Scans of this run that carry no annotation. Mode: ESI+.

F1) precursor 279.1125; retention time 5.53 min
[(118.9460,242); (135.9483,186); (144.9580,182); (148.9880,182); (149.0227,999); (153.9549,430); (154.9640,178); (176.9841,627); (177.0013,122); (204.0044,150); (219.0574,410); (236.0305,128); (238.0456,152); (260.1411,133)]

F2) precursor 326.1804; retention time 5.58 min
[(81.0424,355); (86.0620,411); (94.0652,333); (119.0478,333); (138.0936,378); (165.0062,333); (166.0866,999); (167.1388,322); (184.0766,344); (188.0755,355); (195.0821,333); (264.1170,511); (266.1266,400); (292.1156,910)]

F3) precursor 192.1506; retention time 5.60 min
[(77.0423,69); (79.0522,68); (89.0378,79); (89.0472,65); (90.0450,152); (103.0539,66); (105.0696,710); (105.0900,60); (106.0719,85); (107.0502,148); (108.0489,62); (133.0649,999); (134.0684,223); (135.0441,188)]

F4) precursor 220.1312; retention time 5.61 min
[(90.0553,999); (100.0397,184); (104.0467,184); (116.0354,262); (136.9509,205); (142.0894,184); (160.0978,184); (163.0396,256); (176.9835,413); (184.0963,450); (202.1107,266); (202.1220,205); (203.0832,215); (204.0771,256)]

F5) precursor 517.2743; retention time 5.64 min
[(121.0762,297); (122.0774,35); (130.0493,31); (186.1055,20); (187.0873,61); (232.1089,318); (233.0930,61); (233.1092,36); (250.1186,999); (251.1203,121)]

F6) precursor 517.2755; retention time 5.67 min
[(104.0489,24); (121.0764,371); (122.0786,35); (186.1035,66); (187.0890,21); (232.1087,286); (233.0952,47); (233.1145,25); (250.1180,999); (250.1641,44); (251.1206,162)]

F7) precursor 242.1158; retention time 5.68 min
[(79.0456,231); (85.0641,224); (94.0641,999); (122.0602,679); (132.0696,224); (132.9586,388); (156.0924,291); (176.1124,224); (176.9810,253); (187.1005,231); (198.0781,440); (204.0781,268); (206.0796,253); (235.0743,253)]

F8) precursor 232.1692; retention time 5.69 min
[(84.0819,20); (85.0285,999); (86.0310,77); (144.1015,49); (144.1145,23); (173.0811,217); (188.0901,23)]

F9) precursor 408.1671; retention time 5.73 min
[(130.0494,615); (142.0761,484); (148.0765,815); (156.0448,553); (172.0789,546); (200.0672,891); (216.0805,469); (244.0569,484); (261.0884,522); (262.0678,453); (279.0988,891); (345.1048,453); (345.1169,477); (346.1394,999)]

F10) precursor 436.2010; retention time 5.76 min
[(109.0644,262); (121.0767,386); (154.0899,331); (179.0482,999); (179.0606,510); (204.1197,282); (243.1125,262); (267.0714,248); (288.1088,344); (359.1136,248); (361.1414,310); (372.2156,248); (394.0602,248); (404.6631,282)]

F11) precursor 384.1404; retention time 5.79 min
[(136.0618,93); (148.0611,66); (162.0780,277); (163.0807,21); (188.0572,172); (189.0599,23); (192.0511,136); (206.0676,30); (234.0623,55); (252.0735,999); (252.1082,44); (253.0750,124)]

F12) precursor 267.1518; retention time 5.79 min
[(84.0447,255); (91.0536,96); (93.0706,82); (103.0549,155); (121.0645,999); (122.0694,167); (130.0493,235); (138.0923,235); (194.0857,25); (221.1291,185); (222.1314,29); (250.1069,435); (250.1509,28); (251.1093,78)]

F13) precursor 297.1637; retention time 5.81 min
[(97.0791,359); (107.0609,415); (120.1024,382); (129.1046,359); (141.0668,359); (166.0974,382); (175.0820,561); (193.0990,999); (194.0969,718); (195.0800,370); (197.0929,359); (277.0955,370); (279.1353,618); (295.1254,595)]

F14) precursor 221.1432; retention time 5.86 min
[(91.0544,999); (104.0490,394); (115.0516,320); (117.0802,380); (119.0493,510); (124.0784,374); (131.9729,224); (136.9519,238); (136.9650,333); (147.0805,224); (149.0251,333); (154.9641,258); (163.0737,231); (165.0513,632)]

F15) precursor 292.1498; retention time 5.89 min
[(84.0492,121); (91.0534,308); (118.0674,647); (118.0832,171); (119.0462,149); (119.0736,249); (146.0593,999); (147.0652,501); (161.0678,190); (161.1027,152); (163.0878,280); (165.0416,115); (252.0751,168); (274.1196,112)]

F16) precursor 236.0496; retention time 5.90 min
[(91.0564,155); (108.0452,145); (125.0020,999); (130.0647,160); (148.1119,485); (149.1204,150); (161.0483,150); (173.0582,145); (175.0829,184); (175.1217,228); (176.9824,441); (177.0572,306); (190.0879,325); (193.0261,301)]

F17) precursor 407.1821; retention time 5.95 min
[(132.0811,914); (165.0731,350); (172.1010,418); (214.0936,324); (229.0764,299); (261.0855,999); (264.1218,299); (308.7706,333); (339.1449,384); (344.9857,307); (378.1816,299); (390.1301,341); (405.1930,376); (405.2140,359)]

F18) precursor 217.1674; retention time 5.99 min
[(88.9719,342); (100.9680,235); (109.0628,250); (112.0412,371); (132.9976,720); (143.0739,264); (150.9787,271); (152.0679,264); (153.9566,421); (176.9849,999); (177.0070,464); (194.9860,228); (195.9834,257); (198.0784,228)]

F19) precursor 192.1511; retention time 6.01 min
[(79.0556,193); (89.0402,87); (90.0486,154); (91.0535,82); (105.0693,844); (106.0640,121); (122.0377,104); (133.0648,999); (134.0651,268); (135.0448,386); (135.0538,261); (135.0719,87); (136.0737,89); (176.0657,89)]

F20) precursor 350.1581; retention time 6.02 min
[(84.0450,152); (103.0538,256); (130.0655,286); (158.0601,261); (159.0666,136); (160.0775,193); (175.0866,180); (176.0680,140); (186.0558,160); (203.0821,445); (204.0647,999); (205.0699,293); (221.0932,358); (332.1208,157)]

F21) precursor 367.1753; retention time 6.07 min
[(118.0661,247); (130.0650,287); (144.0791,437); (146.0615,479); (170.0621,208); (188.0710,999); (229.0960,906); (230.0968,224); (230.1031,266); (258.1113,222); (276.1258,432); (332.1094,821); (349.1414,826); (350.1427,203)]

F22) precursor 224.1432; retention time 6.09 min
[(77.0380,143); (79.0510,113); (91.0531,439); (91.0618,141); (92.0569,146); (93.0711,971); (119.0521,193); (120.0814,130); (121.0644,188); (122.0654,110); (145.0657,146); (149.0228,128); (163.0723,176); (165.0567,999)]

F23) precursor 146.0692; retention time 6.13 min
[(89.0413,191); (90.0479,189); (91.0546,371); (103.0519,84); (114.0440,51); (115.0558,137); (116.0504,53); (117.0559,226); (118.0651,999); (119.0699,230); (129.0402,60); (130.0281,53); (143.0700,176); (144.0806,398)]

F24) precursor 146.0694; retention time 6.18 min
[(86.0568,94); (89.0392,152); (89.0633,109); (91.0554,210); (91.0725,88); (103.0662,79); (115.0527,194); (117.0549,246); (117.0652,85); (117.0735,64); (118.0642,999); (143.0751,137); (143.0849,94); (144.0809,568)]

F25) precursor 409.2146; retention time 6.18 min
[(146.0613,166); (147.0647,82); (188.0692,999); (188.0857,237); (188.0996,76); (189.0750,294); (204.1110,72); (205.0975,482); (246.0693,59); (252.8900,54); (282.0918,74); (309.8557,55); (356.2244,72); (392.1755,57)]

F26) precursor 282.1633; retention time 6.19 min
[(116.0710,113); (118.0644,121); (135.0921,182); (135.1133,66); (136.9548,68); (177.1034,999); (177.1378,72); (178.1017,76); (181.0991,64); (198.1212,74); (204.1144,83); (219.1155,72); (240.1385,456); (241.1370,153)]

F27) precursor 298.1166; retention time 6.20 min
[(84.0441,72); (119.0359,43); (120.0439,45); (122.0595,92); (130.0511,39); (135.0550,52); (136.0620,999); (137.0644,71); (145.0320,37); (150.0559,106); (151.0628,76); (167.0824,106); (201.0668,42); (233.0907,59)]

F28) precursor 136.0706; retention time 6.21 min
[(73.9439,130); (90.0309,826); (91.0564,543); (92.0554,760); (93.0583,782); (105.0509,739); (109.0516,608); (118.0295,500); (119.0345,999)]

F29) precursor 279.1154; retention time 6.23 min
[(103.0535,207); (129.0671,421); (136.9535,265); (148.9893,246); (149.0237,999); (153.9554,226); (171.0342,367); (176.9834,712); (178.9997,348); (195.1129,523); (201.0461,249); (219.0550,709); (232.1158,255); (233.0941,214)]

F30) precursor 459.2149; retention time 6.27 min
[(84.0448,851); (84.0478,709); (122.0614,314); (150.0586,549); (175.0779,389); (175.0881,345); (189.0656,302); (277.0777,327); (332.1251,413); (374.1336,740); (421.1572,487); (422.1467,493); (440.1626,999); (441.1790,321)]

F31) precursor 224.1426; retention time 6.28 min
[(89.0359,67); (91.0546,534); (92.0598,109); (93.0693,515); (103.0553,70); (107.0511,156); (118.0494,74); (121.0643,541); (154.0641,54); (163.0421,97); (165.0551,999); (166.0550,123); (166.0777,56); (222.1145,63)]

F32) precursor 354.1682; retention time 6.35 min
[(132.0415,279); (146.0705,508); (180.0811,686); (182.0811,440); (225.0950,999); (225.1524,288); (226.1135,313); (235.8990,279); (242.0016,288); (265.1187,288); (288.1301,288); (292.1404,288); (295.0940,288); (318.1344,279)]

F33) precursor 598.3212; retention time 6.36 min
[(83.0614,166); (110.0731,999); (121.0816,225); (136.0742,217); (267.1165,145); (312.0233,140); (331.0215,153); (338.1389,213); (338.1444,310); (343.9119,145); (398.8275,145); (537.7609,187); (566.6082,191); (598.3264,251)]

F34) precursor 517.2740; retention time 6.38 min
[(104.0456,34); (121.0758,461); (121.0962,48); (186.1006,28); (187.0857,63); (232.1090,168); (232.1385,45); (233.0890,98); (250.1190,999); (250.1628,30); (251.1205,125); (268.1321,90); (269.1394,30); (388.1941,50)]

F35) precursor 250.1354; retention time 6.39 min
[(93.0672,325); (103.0537,450); (106.0637,549); (107.0669,425); (120.0605,275); (120.0803,999); (121.0817,408); (131.9745,300); (134.0633,283); (159.0618,341); (173.1046,275); (193.1052,283); (201.9211,275); (232.1054,500)]

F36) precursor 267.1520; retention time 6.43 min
[(84.0444,267); (91.0566,129); (94.0704,265); (121.0649,999); (130.0653,242); (136.0726,134); (138.0939,193); (172.0970,94); (178.0784,84); (180.1004,84); (249.1287,136); (250.1044,136); (250.1395,106); (251.1137,119)]

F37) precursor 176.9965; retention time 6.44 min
[(91.0521,595); (92.0495,595); (107.0657,951); (108.0819,666); (109.0724,595); (137.0558,309); (137.1114,285); (147.0230,595); (149.0121,500); (150.0416,999); (153.9426,428); (160.1114,619); (170.0987,143); (173.1187,143)]

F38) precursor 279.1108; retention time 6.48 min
[(135.9437,137); (136.9542,240); (149.0247,999); (149.0601,123); (150.0258,174); (153.9532,262); (173.0515,282); (176.9825,565); (177.0008,199); (177.9840,157); (183.0387,128); (195.9976,225); (202.9996,183); (219.0565,192)]

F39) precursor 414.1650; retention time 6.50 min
[(84.0459,31); (119.0354,61); (120.0661,33); (136.0614,478); (137.0621,58); (137.0692,53); (162.0411,354); (162.0672,51); (195.0876,33); (268.1047,78); (281.0994,999); (281.1239,64); (281.1970,45); (282.1035,98)]

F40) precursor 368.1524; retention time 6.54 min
[(91.0528,410); (174.0633,999); (175.0800,291); (176.0963,291); (191.0818,418); (201.0682,418); (202.0387,298); (206.0885,291); (232.0985,268); (278.1329,373); (279.1242,365); (307.1041,380); (324.1401,589); (366.2007,373)]

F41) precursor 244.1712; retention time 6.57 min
[(83.0488,240); (84.0465,72); (84.0873,84); (85.0282,999); (85.0366,222); (101.0621,104); (116.0538,57); (120.9731,57); (125.9670,61); (126.0924,55); (149.0809,64); (160.9707,62); (178.0898,94); (185.0790,666)]

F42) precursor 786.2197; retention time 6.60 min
[(136.0614,220); (269.0440,89); (348.0717,999); (355.1073,97); (421.0956,131); (439.1079,737); (439.1575,142); (440.1065,107); (458.4021,94); (478.5729,84); (550.6958,92); (573.7068,87); (627.0542,92); (765.4892,94)]

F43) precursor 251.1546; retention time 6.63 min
[(103.0534,218); (120.0833,253); (121.0842,408); (186.0592,477); (187.1258,224); (187.9371,264); (188.1062,637); (188.1238,459); (193.0833,276); (193.0929,293); (204.0692,465); (232.1149,362); (234.1155,999); (234.1400,299)]

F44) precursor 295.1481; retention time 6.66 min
[(84.0427,112); (84.0506,49); (103.0537,304); (120.0807,999); (121.0853,49); (130.0509,69); (149.0601,51); (166.0867,729); (166.1193,56); (167.0852,80); (167.0911,75); (186.0910,104); (232.0996,198); (278.1042,202)]

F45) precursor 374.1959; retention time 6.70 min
[(121.0792,230); (129.0667,351); (166.0869,266); (168.0816,654); (170.0768,351); (180.0784,999); (181.0868,460); (196.0692,291); (210.0901,327); (220.9754,224); (250.1153,254); (294.1692,224); (356.1588,666); (357.1874,375)]

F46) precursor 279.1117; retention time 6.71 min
[(130.9812,117); (136.9517,192); (149.0230,999); (149.0356,279); (150.0252,179); (153.9553,300); (176.9840,257); (177.0048,127); (179.0035,257); (185.0625,130); (194.9903,138); (201.0479,138); (203.0027,179); (219.0575,246)]

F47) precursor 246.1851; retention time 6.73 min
[(85.0285,999); (90.9528,55); (102.0709,55); (115.0542,96); (117.0686,58); (141.9574,56); (152.9622,56); (158.9282,58); (161.1076,91); (165.0614,58); (170.9903,60); (173.0966,60); (187.0941,246); (207.9276,64)]

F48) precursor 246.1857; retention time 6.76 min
[(72.9377,55); (85.0281,999); (86.0297,91); (91.0521,51); (131.0628,95); (140.0705,70); (144.1022,117); (148.9897,49); (154.0813,60); (160.0514,49); (167.9711,51); (187.0948,479); (188.0378,52); (230.1041,54)]

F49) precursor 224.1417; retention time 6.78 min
[(91.0555,674); (92.0609,161); (93.0684,593); (93.0983,109); (95.0761,107); (118.0402,127); (121.0650,973); (122.0395,95); (122.0686,130); (145.0603,155); (149.0209,144); (163.0732,196); (165.0567,999); (213.9796,101)]

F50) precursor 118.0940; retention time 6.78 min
[(99.8958,384); (105.0361,999); (111.9822,269); (112.0308,102); (114.0718,179)]

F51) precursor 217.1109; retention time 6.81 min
[(115.0542,206); (125.0032,102); (128.0640,160); (136.9547,107); (144.0798,999); (144.0931,224); (144.1049,134); (145.0826,189); (148.9916,96); (158.0860,102); (176.9803,290); (176.9843,363); (177.9814,160); (194.9999,136)]

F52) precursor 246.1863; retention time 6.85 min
[(85.0286,999); (86.0318,46); (144.1021,54); (187.0975,300); (187.1255,31); (188.0984,58)]

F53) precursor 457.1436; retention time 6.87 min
[(127.0966,154); (129.1046,350); (150.0829,154); (159.0960,254); (172.0855,354); (198.1058,275); (216.0792,196); (243.0915,387); (264.0929,142); (359.1314,246); (359.1463,258); (361.1271,146); (424.8044,167); (439.1060,999)]

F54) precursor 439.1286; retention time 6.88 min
[(98.9844,612); (122.0886,632); (172.0860,897); (174.0546,652); (175.1040,774); (199.8881,754); (214.1005,652); (241.1095,714); (245.1171,693); (267.1117,652); (342.1230,979); (370.8469,652); (380.8570,632); (405.6526,999)]

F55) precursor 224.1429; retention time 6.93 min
[(79.0566,125); (91.0539,577); (91.1193,85); (92.0605,261); (93.0709,364); (95.0507,85); (119.0471,125); (121.0638,579); (121.0910,102); (140.0072,90); (165.0545,999); (166.0592,484); (178.0070,87); (192.1089,85)]

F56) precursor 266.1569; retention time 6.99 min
[(84.0809,108); (85.0285,999); (86.0299,98); (105.0327,250); (105.0453,68); (120.0430,66); (123.0394,42); (144.1015,75); (204.0783,42); (207.0642,749); (208.0706,87); (208.0845,72); (214.9436,45); (239.1123,44)]

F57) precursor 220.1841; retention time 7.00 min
[(85.0261,62); (89.0403,74); (95.0642,72); (117.0686,113); (128.0624,99); (136.9513,101); (138.0650,64); (146.0743,68); (148.9262,68); (153.9540,103); (161.0135,80); (161.0966,999); (180.9767,99); (183.0937,68)]

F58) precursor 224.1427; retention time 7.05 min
[(77.0388,89); (91.0537,867); (92.0599,124); (93.0703,813); (93.0843,157); (103.0519,149); (119.0513,82); (121.0664,442); (139.9619,87); (160.0844,85); (163.0358,191); (165.0536,999); (165.0718,144); (166.0668,129)]

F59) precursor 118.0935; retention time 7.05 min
[(87.0138,999); (87.8612,512); (91.9923,804); (114.0408,536)]

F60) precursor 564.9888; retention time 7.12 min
[(86.0974,759); (110.0718,497); (143.1190,425); (166.0921,205); (171.1119,248); (198.0879,708); (209.1024,231); (216.0979,999); (235.1190,448); (239.1142,203); (254.1504,220); (301.1830,391); (329.1806,325); (493.2562,314)]

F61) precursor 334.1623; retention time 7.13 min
[(118.0627,460); (119.0646,134); (130.0683,175); (144.0782,313); (144.0895,163); (146.0563,259); (146.0671,188); (146.0899,198); (159.0891,377); (188.0701,999); (188.0886,147); (205.0939,191); (220.1252,112); (256.9279,121)]

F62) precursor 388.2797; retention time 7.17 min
[(89.0599,480); (133.0875,705); (145.0789,205); (149.0235,213); (167.0351,81); (177.1129,443); (191.0802,546); (192.0824,76); (221.1375,174); (283.1786,106); (327.2029,200); (371.2270,999); (371.2555,127); (372.2352,150)]

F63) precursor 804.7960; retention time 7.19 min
[(101.1070,430); (102.0524,408); (129.1015,999); (183.0781,984); (186.0871,642); (217.1419,452); (270.1098,671); (313.1844,554); (315.1293,722); (429.1808,437); (485.2072,430); (502.2672,481); (795.9297,445); (804.7894,678)]

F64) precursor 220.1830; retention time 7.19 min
[(87.0452,248); (91.0555,299); (118.9413,452); (133.1027,204); (136.9502,284); (144.0866,219); (146.0688,233); (161.0955,999); (161.1169,408); (162.1018,598); (163.0361,233); (163.9796,204); (177.9834,387); (199.9899,233)]

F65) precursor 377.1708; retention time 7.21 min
[(145.0776,58); (157.0571,56); (172.0849,509); (175.0842,47); (198.0673,308); (198.0997,52); (200.0828,47); (216.0769,410); (216.1053,49); (217.0785,95); (243.0874,999); (243.1130,64); (244.0892,117); (359.1325,113)]

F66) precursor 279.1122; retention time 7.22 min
[(128.0672,132); (136.9556,180); (136.9643,153); (149.0222,999); (154.0771,219); (167.0015,183); (171.0373,198); (173.0570,145); (176.9832,315); (194.9919,170); (196.0002,145); (202.9939,155); (219.0594,409); (236.0326,168)]

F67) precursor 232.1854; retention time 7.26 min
[(91.0564,126); (115.0540,74); (128.0595,52); (128.0654,56); (129.0691,75); (130.0849,82); (145.1018,81); (153.0607,44); (157.0667,77); (158.0729,64); (168.0846,60); (173.0973,999); (174.0991,99); (175.0812,83)]

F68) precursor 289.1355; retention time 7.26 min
[(89.0406,266); (130.0641,258); (155.0748,332); (167.0730,323); (168.0813,287); (168.0949,413); (168.0987,291); (170.0921,688); (180.0836,635); (216.1036,999); (217.1065,332); (235.0976,258); (272.0883,569); (272.0945,385)]

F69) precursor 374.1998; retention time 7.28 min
[(91.0536,314); (106.0718,314); (144.0803,462); (180.0806,842); (187.0987,416); (194.0788,351); (208.0768,999); (209.1047,435); (257.0629,305); (262.0100,342); (288.1902,398); (355.0671,305); (360.2464,324); (361.0982,324)]

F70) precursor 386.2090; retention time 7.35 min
[(129.0645,131); (129.0676,182); (168.0683,101); (177.1125,134); (182.0846,199); (190.0952,151); (208.0772,96); (210.1011,184); (240.0910,101); (240.1130,999); (240.1538,131); (241.1180,184); (245.1109,120); (256.1329,103)]

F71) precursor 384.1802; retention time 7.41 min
[(84.0451,240); (165.0675,270); (182.0947,265); (193.0763,199); (193.0883,326); (210.1113,240); (211.0892,275); (211.0924,336); (238.0851,999); (239.0963,331); (248.1080,336); (318.1238,184); (318.7986,194); (353.1228,224)]

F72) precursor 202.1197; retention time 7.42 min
[(84.9593,999); (97.9682,229); (102.9489,533); (118.0629,449); (125.0615,262); (131.9555,245); (136.9610,262); (148.9514,440); (148.9922,279); (154.9586,288); (172.0932,254); (178.9703,220); (179.0256,237); (195.9686,254)]

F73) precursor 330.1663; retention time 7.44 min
[(94.0668,247); (96.0449,225); (106.0659,181); (108.0422,222); (109.0548,148); (110.0227,184); (110.0299,156); (121.0389,302); (122.0564,165); (135.0565,818); (149.0698,881); (214.0963,156); (226.0989,999); (244.1083,275)]

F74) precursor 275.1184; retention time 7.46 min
[(103.9572,143); (106.9407,152); (119.0714,169); (127.0846,173); (176.9861,999); (184.0781,303); (202.0889,240); (202.9959,320); (203.0933,148); (226.8942,139); (240.0616,194); (251.1115,135); (256.9182,135); (263.1560,152)]

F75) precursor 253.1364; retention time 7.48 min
[(124.0757,53); (133.0723,48); (138.0488,44); (151.0858,999); (152.0902,221); (163.9698,45); (169.0943,86); (177.0627,42); (179.0666,42); (193.0964,809); (193.1288,61); (194.0985,148); (211.1061,217); (213.9752,45)]

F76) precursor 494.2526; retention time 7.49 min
[(91.0518,214); (120.0673,122); (133.1008,220); (151.1120,126); (162.0291,182); (202.1183,126); (245.1122,170); (262.1468,248); (300.1464,122); (348.1480,396); (365.1715,999); (366.1799,119); (408.7264,129); (419.1841,368)]

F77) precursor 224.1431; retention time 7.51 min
[(79.0525,93); (91.0546,189); (91.0697,51); (93.0696,290); (93.0851,78); (94.0750,118); (103.0550,135); (107.0509,98); (119.0489,178); (121.0629,305); (163.0576,55); (165.0548,999); (165.0748,199); (166.0538,162)]

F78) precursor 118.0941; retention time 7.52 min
[(72.0840,222); (80.9709,407); (91.0580,963); (92.8872,259); (109.0102,999); (111.9871,999); (112.0098,925); (113.9575,925)]

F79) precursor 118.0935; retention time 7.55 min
[(103.0521,999); (105.9631,233); (107.9579,411); (115.9665,383)]

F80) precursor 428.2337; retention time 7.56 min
[(86.0965,566); (97.0250,230); (104.1117,748); (136.0631,922); (184.0739,999); (207.0898,279); (264.0732,244); (266.9892,238); (300.1066,230); (362.1113,238); (363.0425,342); (367.2105,272); (410.1949,461); (426.2009,363)]

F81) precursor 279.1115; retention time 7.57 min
[(118.9401,168); (121.0281,131); (132.9977,133); (135.9441,179); (149.0211,999); (153.9549,553); (171.0365,114); (176.9831,355); (178.9999,114); (191.0072,110); (201.0442,237); (203.0020,116); (219.0249,123); (219.0557,329)]

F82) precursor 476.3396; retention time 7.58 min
[(89.0576,204); (133.0848,479); (177.1144,322); (177.1324,79); (221.1356,123); (221.1586,145); (265.1734,85); (283.1823,73); (320.9615,60); (415.2560,150); (417.7227,58); (459.2789,999); (459.3469,84); (460.2854,177)]

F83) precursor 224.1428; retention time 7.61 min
[(77.0375,111); (79.0552,107); (91.0544,874); (92.0687,103); (93.0697,999); (103.0558,268); (121.0649,871); (122.0675,171); (140.9525,107); (155.0196,114); (165.0557,856); (166.0585,221); (178.0500,128); (222.1102,111)]

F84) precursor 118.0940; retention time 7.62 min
[(94.9523,749); (113.8660,999); (113.9314,749)]

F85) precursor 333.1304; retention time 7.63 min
[(154.0703,202); (155.0716,219); (168.0808,528); (170.0598,219); (187.0941,179); (196.0740,441); (214.0850,252); (216.0942,163); (217.0976,999); (218.1032,362); (242.0810,378); (260.0943,896); (261.0911,289); (272.0920,189)]

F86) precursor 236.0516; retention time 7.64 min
[(104.9820,194); (106.9914,188); (118.0862,200); (125.0060,999); (125.9533,188); (146.9693,182); (155.0863,357); (168.0784,200); (174.1355,230); (176.9784,406); (178.0847,206); (192.9661,388); (193.0416,206); (195.0055,194)]

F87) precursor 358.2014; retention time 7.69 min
[(91.0547,405); (121.0754,214); (129.0171,105); (138.0804,97); (182.0933,147); (182.1038,103); (211.1260,235); (212.1066,584); (212.1296,208); (213.1081,193); (214.1119,132); (232.1017,229); (340.1689,999); (341.1730,105)]

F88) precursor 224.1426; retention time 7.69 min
[(91.0546,584); (93.0704,638); (94.0709,174); (119.0475,362); (121.0649,691); (135.0463,203); (146.0614,101); (160.0980,98); (163.1007,105); (165.0533,999); (166.0611,149); (178.1230,121); (200.9914,95); (214.9864,114)]

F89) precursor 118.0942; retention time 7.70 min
[(83.8740,171); (89.9410,714); (107.0199,799); (115.9434,999)]

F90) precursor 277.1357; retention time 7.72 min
[(84.0433,157); (103.0529,280); (120.0807,419); (149.0228,999); (149.0555,110); (153.9550,114); (166.0838,280); (176.9855,477); (179.0014,170); (201.0746,96); (203.0168,211); (219.0594,428); (221.0125,125); (231.1143,161)]

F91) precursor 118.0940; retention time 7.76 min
[(77.9228,109); (94.0193,636); (105.0377,999); (109.9938,454)]
